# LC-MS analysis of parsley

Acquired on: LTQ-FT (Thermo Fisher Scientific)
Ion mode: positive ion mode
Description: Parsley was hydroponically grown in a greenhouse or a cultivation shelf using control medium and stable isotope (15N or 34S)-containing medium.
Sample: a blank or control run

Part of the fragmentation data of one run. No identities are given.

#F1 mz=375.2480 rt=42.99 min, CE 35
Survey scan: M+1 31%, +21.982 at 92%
135.059, 2 / 157.185, 3 / 170.151, 24 / 188.055, 100 / 192.951, 4 / 199.073, 2 / 231.061, 2 / 242.203, 2 / 246.900, 5 / 271.134, 5 / 277.158, 3 / 294.819, 2 / 296.951, 4 / 299.153, 1 / 300.259, 1 / 301.006, 4 / 312.224, 4 / 312.968, 3 / 329.028, 10 / 330.056, 3 / 330.797, 1 / 331.988, 6 / 333.295, 3 / 334.011, 2 / 356.915, 16 / 358.176, 4

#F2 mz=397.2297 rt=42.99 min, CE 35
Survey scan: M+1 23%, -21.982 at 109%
210.137, 100 / 309.945, 1 / 324.734, 1 / 335.405, 2 / 337.020, 1 / 338.168, 2 / 351.324, 1 / 353.117, 1 / 356.191, 4 / 361.081, 1 / 379.282, 11 / 380.361, 5 / 381.228, 1 / 382.988, 2 / 388.354, 4

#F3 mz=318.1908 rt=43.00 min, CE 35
113.062, 4 / 136.967, 13 / 153.197, 16 / 154.087, 6 / 169.150, 7 / 172.186, 14 / 178.985, 24 / 184.900, 5 / 190.086, 13 / 197.108, 4 / 198.915, 5 / 214.232, 5 / 221.055, 18 / 230.888, 12 / 235.282, 4 / 237.109, 16 / 238.122, 6 / 248.308, 15 / 257.218, 8 / 258.987, 35 / 261.043, 16 / 272.036, 47 / 273.130, 86 / 275.130, 11 / 277.321, 10 / 282.048, 6 / 282.995, 31 / 289.738, 4 / 294.788, 4 / 300.292, 100 / 301.025, 95 / 306.784, 9

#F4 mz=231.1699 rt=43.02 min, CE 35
94.915, 1 / 137.032, 1 / 145.189, 1 / 157.082, 2 / 187.977, 100 / 188.839, 1 / 189.922, 3 / 194.914, 1 / 198.982, 2 / 203.225, 1 / 213.134, 16 / 213.868, 2 / 215.137, 1

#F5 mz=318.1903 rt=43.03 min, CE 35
140.825, 6 / 143.008, 12 / 165.008, 9 / 169.024, 19 / 172.151, 9 / 172.920, 5 / 186.125, 5 / 199.101, 38 / 216.169, 7 / 230.796, 13 / 231.818, 5 / 233.267, 7 / 237.160, 43 / 245.745, 5 / 247.089, 4 / 249.238, 10 / 251.016, 5 / 254.904, 94 / 257.160, 22 / 258.108, 12 / 260.216, 11 / 262.325, 13 / 269.144, 10 / 269.934, 9 / 272.053, 48 / 273.067, 60 / 274.069, 11 / 275.268, 14 / 277.067, 81 / 280.176, 6 / 282.320, 22 / 283.043, 26 / 286.908, 6 / 297.114, 26 / 300.163, 100 / 301.189, 72

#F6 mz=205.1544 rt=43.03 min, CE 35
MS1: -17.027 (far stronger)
70.979, 2 / 80.868, 1 / 83.119, 1 / 87.015, 17 / 95.070, 10 / 97.113, 4 / 99.065, 3 / 107.002, 3 / 111.016, 2 / 121.079, 4 / 127.005, 3 / 131.069, 3 / 132.901, 10 / 135.014, 8 / 143.834, 2 / 144.982, 5 / 146.917, 3 / 149.090, 33 / 150.896, 10 / 158.961, 100 / 160.939, 17 / 163.016, 17 / 164.087, 42 / 168.956, 2 / 169.909, 4 / 174.913, 3 / 177.099, 31 / 178.990, 12 / 181.879, 1 / 187.137, 24 / 188.017, 18

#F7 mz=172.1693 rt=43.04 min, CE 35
56.956, 2 / 57.893, 1 / 85.944, 2 / 87.975, 3 / 88.988, 17 / 90.047, 11 / 107.022, 3 / 111.029, 2 / 112.111, 2 / 115.966, 25 / 129.918, 17 / 130.870, 100 / 136.999, 1 / 141.999, 2 / 143.849, 3 / 151.974, 9 / 154.028, 40 / 154.972, 17 / 159.861, 2

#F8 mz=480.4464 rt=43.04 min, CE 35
155.084, 7 / 215.095, 7 / 257.288, 19 / 308.995, 13 / 316.754, 5 / 331.949, 11 / 376.958, 11 / 383.033, 17 / 387.382, 7 / 400.901, 9 / 416.190, 5 / 421.235, 14 / 422.045, 14 / 423.219, 23 / 434.013, 41 / 435.200, 19 / 443.906, 16 / 445.065, 16 / 459.266, 28 / 462.515, 100 / 463.361, 12 / 464.267, 8 / 472.184, 16

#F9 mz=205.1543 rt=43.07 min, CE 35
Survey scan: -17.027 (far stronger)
69.011, 4 / 81.040, 6 / 86.926, 57 / 95.013, 4 / 109.098, 18 / 121.099, 6 / 125.047, 3 / 131.017, 8 / 132.909, 26 / 135.150, 30 / 142.959, 2 / 145.045, 3 / 147.146, 3 / 149.189, 19 / 158.904, 100 / 161.062, 23 / 162.135, 2 / 163.120, 56 / 163.921, 54 / 173.051, 3 / 176.835, 82 / 179.054, 6 / 180.845, 3 / 181.887, 2 / 183.977, 11 / 185.097, 5 / 187.052, 81 / 187.915, 16 / 189.987, 18

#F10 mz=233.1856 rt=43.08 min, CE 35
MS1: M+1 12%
171.089, 2 / 188.019, 29 / 188.987, 100 / 192.843, 3 / 216.226, 5 / 217.021, 9

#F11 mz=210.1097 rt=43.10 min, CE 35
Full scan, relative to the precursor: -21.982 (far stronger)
97.915, 5 / 99.983, 4 / 111.855, 6 / 121.027, 2 / 123.856, 2 / 126.048, 3 / 126.988, 13 / 132.969, 3 / 138.050, 4 / 147.089, 7 / 148.060, 3 / 149.969, 7 / 151.965, 2 / 152.874, 16 / 153.826, 15 / 164.105, 28 / 164.966, 3 / 166.035, 5 / 167.817, 56 / 169.019, 100 / 175.047, 4 / 177.957, 2 / 180.114, 5 / 181.095, 5 / 181.969, 4 / 186.866, 12 / 193.161, 72

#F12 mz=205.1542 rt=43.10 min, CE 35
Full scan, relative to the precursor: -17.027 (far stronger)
83.116, 3 / 86.972, 56 / 93.019, 2 / 96.108, 4 / 97.125, 2 / 107.080, 10 / 114.922, 12 / 121.029, 25 / 132.858, 14 / 135.015, 12 / 139.989, 9 / 148.995, 48 / 150.957, 14 / 158.942, 100 / 161.017, 52 / 163.923, 43 / 172.984, 5 / 176.991, 69 / 182.072, 11 / 185.102, 4 / 187.091, 90 / 188.001, 14 / 189.920, 18

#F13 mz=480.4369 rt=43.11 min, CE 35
210.049, 64 / 243.086, 12 / 255.875, 16 / 260.997, 33 / 293.108, 10 / 318.835, 18 / 332.125, 28 / 336.377, 28 / 337.179, 11 / 350.206, 23 / 383.182, 59 / 401.002, 29 / 417.220, 29 / 444.545, 100 / 451.351, 17 / 462.417, 84 / 463.230, 34

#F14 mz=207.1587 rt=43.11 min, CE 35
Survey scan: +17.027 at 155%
88.889, 21 / 100.910, 2 / 119.030, 1 / 123.011, 1 / 133.035, 44 / 145.052, 33 / 149.165, 1 / 151.033, 100 / 160.925, 2 / 166.073, 1 / 170.138, 2 / 189.103, 9 / 191.052, 2

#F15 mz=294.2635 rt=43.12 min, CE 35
172.906, 2 / 235.097, 1 / 238.286, 1 / 249.042, 100 / 258.107, 2 / 276.109, 5 / 277.037, 5

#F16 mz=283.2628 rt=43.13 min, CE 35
80.904, 3 / 90.942, 2 / 92.942, 2 / 94.996, 14 / 97.016, 2 / 107.080, 4 / 109.105, 7 / 121.029, 3 / 122.983, 4 / 135.041, 9 / 137.023, 2 / 139.132, 2 / 149.156, 9 / 151.019, 3 / 155.141, 2 / 163.069, 5 / 165.178, 3 / 169.145, 2 / 177.157, 3 / 179.185, 2 / 183.146, 2 / 185.205, 2 / 191.142, 2 / 195.107, 3 / 199.219, 2 / 209.071, 3 / 221.095, 2 / 223.220, 2 / 224.844, 2 / 237.093, 8 / 242.158, 100 / 247.198, 30 / 255.232, 2 / 259.784, 9 / 265.225, 53 / 267.138, 3

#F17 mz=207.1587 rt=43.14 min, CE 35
89.051, 23 / 106.958, 2 / 119.018, 2 / 133.003, 51 / 145.001, 34 / 149.056, 2 / 150.959, 100 / 160.987, 2 / 164.932, 2 / 165.933, 2 / 170.011, 2 / 179.196, 1 / 189.002, 12 / 190.960, 1

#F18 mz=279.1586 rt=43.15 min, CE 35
94.942, 3 / 106.974, 5 / 123.110, 2 / 132.996, 2 / 135.062, 5 / 137.064, 4 / 145.055, 1 / 147.138, 1 / 148.965, 25 / 155.177, 3 / 167.009, 6 / 172.897, 1 / 179.041, 3 / 187.083, 4 / 188.222, 1 / 193.148, 3 / 197.107, 2 / 200.982, 7 / 204.813, 100 / 211.104, 1 / 220.089, 3 / 221.208, 6 / 223.002, 5 / 233.250, 4 / 235.147, 2 / 236.094, 3 / 237.103, 7 / 243.265, 6 / 250.927, 3 / 260.154, 5 / 261.138, 22 / 262.011, 2 / 263.012, 7 / 264.258, 2

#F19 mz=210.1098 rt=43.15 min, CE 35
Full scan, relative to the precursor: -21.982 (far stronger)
67.033, 5 / 98.106, 15 / 112.949, 11 / 122.917, 6 / 124.956, 9 / 128.014, 8 / 149.898, 30 / 151.858, 9 / 163.960, 16 / 167.970, 85 / 168.950, 78 / 179.229, 3 / 182.065, 15 / 191.997, 100 / 193.127, 65 / 194.109, 8

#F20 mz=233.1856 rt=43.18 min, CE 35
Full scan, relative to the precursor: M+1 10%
156.871, 2 / 171.098, 2 / 188.046, 37 / 189.017, 100 / 192.847, 5 / 199.077, 1 / 206.904, 1 / 217.048, 20

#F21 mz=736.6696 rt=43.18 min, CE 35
507.323, 16 / 549.252, 43 / 619.145, 19 / 701.224, 64 / 713.650, 40 / 715.165, 76 / 719.043, 100

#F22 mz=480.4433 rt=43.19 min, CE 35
165.056, 7 / 177.969, 21 / 215.060, 9 / 225.154, 20 / 293.111, 16 / 303.074, 7 / 338.098, 6 / 382.931, 12 / 386.019, 13 / 387.882, 6 / 391.142, 8 / 408.697, 6 / 416.965, 34 / 420.854, 15 / 421.900, 18 / 429.769, 18 / 432.938, 10 / 434.016, 73 / 435.089, 31 / 436.467, 22 / 439.707, 5 / 444.261, 8 / 461.824, 27 / 463.000, 100

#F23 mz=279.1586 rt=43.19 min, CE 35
100.995, 1 / 119.109, 2 / 123.118, 1 / 131.025, 2 / 133.124, 2 / 145.938, 2 / 147.140, 3 / 149.031, 24 / 159.075, 1 / 163.109, 3 / 167.053, 7 / 186.042, 1 / 189.163, 2 / 190.967, 1 / 201.101, 4 / 203.132, 2 / 204.896, 100 / 217.278, 2 / 221.101, 8 / 222.894, 2 / 233.205, 3 / 235.161, 4 / 236.863, 7 / 238.096, 3 / 243.270, 4 / 253.247, 2 / 261.215, 24 / 263.963, 2

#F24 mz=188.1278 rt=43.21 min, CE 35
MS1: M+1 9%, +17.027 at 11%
170.004, 100

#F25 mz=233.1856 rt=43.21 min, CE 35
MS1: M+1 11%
187.988, 100 / 191.922, 1

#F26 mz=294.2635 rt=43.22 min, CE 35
101.029, 2 / 231.146, 1 / 249.008, 100 / 253.064, 4 / 259.111, 2 / 273.959, 1 / 276.137, 8 / 276.983, 2

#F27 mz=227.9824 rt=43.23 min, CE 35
108.988, 1 / 121.046, 2 / 129.872, 1 / 136.125, 1 / 163.133, 2 / 165.110, 1 / 168.972, 5 / 170.144, 3 / 175.122, 4 / 181.986, 1 / 186.943, 100 / 191.236, 2 / 192.086, 3 / 200.009, 3 / 209.225, 6 / 210.143, 10 / 211.236, 7

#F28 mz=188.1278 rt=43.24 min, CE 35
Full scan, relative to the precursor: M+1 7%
170.029, 100

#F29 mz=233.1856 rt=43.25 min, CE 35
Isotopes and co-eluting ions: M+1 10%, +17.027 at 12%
187.988, 100 / 191.850, 3 / 215.035, 1

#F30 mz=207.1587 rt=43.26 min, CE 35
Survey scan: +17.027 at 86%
88.984, 24 / 107.086, 2 / 118.961, 1 / 133.002, 50 / 145.074, 32 / 150.997, 100 / 163.046, 1 / 165.896, 1 / 189.028, 9

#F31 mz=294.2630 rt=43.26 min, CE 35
100.995, 1 / 172.997, 1 / 230.881, 3 / 238.191, 1 / 249.105, 100 / 253.001, 2 / 259.070, 1 / 277.266, 1

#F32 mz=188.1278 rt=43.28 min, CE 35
170.052, 100

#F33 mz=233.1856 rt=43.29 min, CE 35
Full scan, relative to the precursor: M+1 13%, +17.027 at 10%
188.073, 100 / 191.861, 4 / 215.155, 2

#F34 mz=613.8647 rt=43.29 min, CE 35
356.197, 14 / 357.054, 9 / 384.057, 31 / 425.359, 13 / 482.435, 9 / 484.202, 21 / 540.513, 37 / 554.705, 26 / 563.208, 28 / 568.200, 51 / 581.644, 16 / 583.215, 26 / 591.951, 31 / 595.514, 100 / 596.122, 10 / 597.046, 14

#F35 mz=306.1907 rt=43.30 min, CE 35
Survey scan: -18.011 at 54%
97.034, 7 / 109.088, 3 / 115.121, 6 / 121.110, 3 / 125.150, 7 / 131.099, 3 / 140.988, 3 / 144.880, 3 / 164.094, 9 / 200.088, 3 / 204.165, 8 / 215.087, 13 / 218.991, 3 / 224.793, 17 / 233.922, 2 / 235.852, 3 / 241.020, 3 / 242.959, 64 / 247.042, 6 / 249.223, 9 / 252.098, 4 / 252.813, 4 / 257.171, 2 / 259.222, 4 / 260.905, 42 / 264.865, 10 / 266.122, 2 / 267.911, 2 / 270.044, 2 / 271.115, 13 / 274.137, 2 / 276.062, 5 / 282.827, 7 / 286.174, 2 / 288.200, 61 / 289.001, 100

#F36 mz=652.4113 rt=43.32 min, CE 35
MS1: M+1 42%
265.206, 4 / 309.244, 4 / 353.070, 4 / 396.865, 2 / 434.258, 1 / 529.387, 3 / 547.279, 5 / 570.736, 1 / 591.253, 6 / 605.820, 2 / 634.627, 13 / 635.349, 100

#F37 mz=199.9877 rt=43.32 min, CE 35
68.887, 3 / 71.893, 2 / 74.057, 1 / 82.908, 2 / 84.009, 2 / 92.965, 1 / 94.115, 2 / 96.091, 1 / 97.062, 2 / 98.114, 3 / 100.065, 1 / 110.116, 2 / 111.100, 3 / 112.098, 2 / 115.035, 1 / 122.044, 2 / 158.800, 100 / 163.095, 2 / 176.816, 1 / 181.100, 2 / 182.128, 4

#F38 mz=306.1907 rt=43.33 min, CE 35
123.113, 6 / 132.157, 8 / 135.109, 6 / 139.047, 2 / 141.067, 14 / 143.068, 2 / 144.078, 3 / 157.143, 3 / 165.066, 7 / 168.966, 11 / 182.914, 8 / 186.858, 3 / 194.048, 2 / 203.119, 3 / 206.055, 3 / 206.869, 2 / 215.152, 4 / 218.229, 4 / 225.005, 17 / 242.733, 56 / 250.161, 5 / 257.024, 14 / 259.721, 4 / 260.857, 31 / 262.837, 5 / 264.766, 29 / 266.181, 5 / 271.121, 6 / 273.786, 5 / 276.186, 6 / 278.131, 9 / 288.006, 78 / 288.983, 100 / 289.869, 4 / 296.795, 2

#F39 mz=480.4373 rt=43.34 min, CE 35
137.039, 27 / 155.049, 34 / 259.918, 18 / 265.179, 12 / 283.204, 14 / 285.007, 63 / 287.219, 35 / 313.887, 28 / 325.099, 62 / 379.374, 26 / 393.370, 14 / 417.203, 38 / 435.298, 20 / 444.085, 22 / 452.289, 29 / 462.250, 100

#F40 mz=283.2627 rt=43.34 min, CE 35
80.918, 5 / 94.873, 15 / 97.108, 3 / 98.997, 2 / 106.945, 7 / 109.132, 12 / 111.074, 5 / 112.859, 2 / 121.050, 8 / 123.136, 3 / 125.023, 2 / 134.981, 15 / 137.070, 9 / 138.989, 3 / 149.103, 16 / 151.177, 5 / 163.099, 7 / 165.201, 2 / 169.149, 2 / 177.125, 7 / 179.203, 4 / 183.178, 2 / 185.101, 3 / 199.098, 5 / 207.098, 3 / 213.156, 5 / 225.025, 2 / 227.111, 5 / 237.030, 9 / 239.073, 2 / 242.074, 23 / 247.263, 46 / 259.777, 2 / 265.219, 100 / 267.174, 7 / 268.186, 2
